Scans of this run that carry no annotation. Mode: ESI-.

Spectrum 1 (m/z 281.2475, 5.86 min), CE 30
strong (>30%): 281.247
weak (<5%): 78.959

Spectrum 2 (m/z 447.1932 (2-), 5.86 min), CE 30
strong (>30%): 439.320 425.198 113.024
medium (5-30%): 657.354 440.325 437.305 425.696 367.088 279.231 255.233 157.014 152.996 115.003 96.960

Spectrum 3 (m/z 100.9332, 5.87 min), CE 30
strong (>30%): 100.933
weak (<5%): 99.925

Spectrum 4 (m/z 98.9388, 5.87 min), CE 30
strong (>30%): 98.939
weak (<5%): 71.014 55.019

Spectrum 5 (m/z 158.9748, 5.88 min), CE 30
strong (>30%): 100.933
medium (5-30%): 101.933
weak (<5%): 116.928 102.931

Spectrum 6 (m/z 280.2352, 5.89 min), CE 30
strong (>30%): 280.235
weak (<5%): 261.222 78.959 59.014

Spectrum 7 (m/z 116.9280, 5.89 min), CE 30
strong (>30%): 116.928
weak (<5%): 99.925 73.029

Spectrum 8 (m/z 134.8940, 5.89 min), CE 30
strong (>30%): 134.894
weak (<5%): 99.925 75.008

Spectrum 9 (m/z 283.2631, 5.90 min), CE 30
strong (>30%): 283.263
weak (<5%): 80.965

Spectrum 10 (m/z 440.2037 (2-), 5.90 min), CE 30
strong (>30%): 113.024
medium (5-30%): 657.360 437.304 397.097 277.055 217.034 180.066 157.014 155.034 139.003 127.040 119.035 115.003 101.024

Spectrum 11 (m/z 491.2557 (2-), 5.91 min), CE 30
strong (>30%): 795.450 470.751 470.250
medium (5-30%): 924.499 923.496 796.453 794.436 793.433 471.254 469.744 469.242 397.222 295.227 277.216

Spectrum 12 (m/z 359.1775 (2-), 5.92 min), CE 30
strong (>30%): 439.320 359.177 277.216 113.024
medium (5-30%): 440.323 437.304 278.220 235.045 175.024 85.029
weak (<5%): 438.308 133.014 95.014

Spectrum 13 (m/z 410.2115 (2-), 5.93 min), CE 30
strong (>30%): 628.391 627.388 499.340 410.212 130.087 111.008 89.024
medium (5-30%): 671.378 567.367 500.343 329.065 277.217 152.995 113.024

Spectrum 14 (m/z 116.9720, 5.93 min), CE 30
strong (>30%): 99.925 73.029
medium (5-30%): 99.009

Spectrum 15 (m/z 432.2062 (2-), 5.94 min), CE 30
strong (>30%): 642.370 641.367 439.320 432.206 152.995 113.024
medium (5-30%): 685.360 643.380 581.348 513.320 440.323 119.035 111.008 101.024

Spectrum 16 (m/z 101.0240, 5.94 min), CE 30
strong (>30%): 101.024 73.029

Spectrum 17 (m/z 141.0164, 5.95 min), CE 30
strong (>30%): 59.014
weak (<5%): 60.017

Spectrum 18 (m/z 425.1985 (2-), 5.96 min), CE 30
strong (>30%): 439.320 113.024
medium (5-30%): 440.323 437.304 425.198 367.086 157.014 115.003 89.024
weak (<5%): 657.361 441.325 359.177 155.034

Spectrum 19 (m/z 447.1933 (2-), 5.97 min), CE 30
strong (>30%): 439.320 118.969 113.024
medium (5-30%): 440.324 437.306 425.699 425.198 367.087 365.267 283.263 282.945 200.945 141.017 115.004

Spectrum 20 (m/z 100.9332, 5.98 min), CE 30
strong (>30%): 100.933
weak (<5%): 73.029

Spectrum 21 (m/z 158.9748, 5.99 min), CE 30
strong (>30%): 100.933
medium (5-30%): 101.933
weak (<5%): 158.975

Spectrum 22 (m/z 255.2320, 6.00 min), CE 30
strong (>30%): 255.232
weak (<5%): 255.302 255.287 255.160

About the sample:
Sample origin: Medicago sativa (alfalfa silage)
Mass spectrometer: Thermo Orbitrap Exploris 120
Preparation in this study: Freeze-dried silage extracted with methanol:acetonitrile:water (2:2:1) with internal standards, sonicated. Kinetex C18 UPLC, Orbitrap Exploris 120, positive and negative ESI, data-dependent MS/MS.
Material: alfalfa silage
Method: negative mode
Treatment: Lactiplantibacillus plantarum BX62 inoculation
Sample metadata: factor: BX62 inoculation; chromatography: Reversed phase; Phenomenex Kinetex HILIC (50 x 2.1 mm, 2.6 μm)
Study: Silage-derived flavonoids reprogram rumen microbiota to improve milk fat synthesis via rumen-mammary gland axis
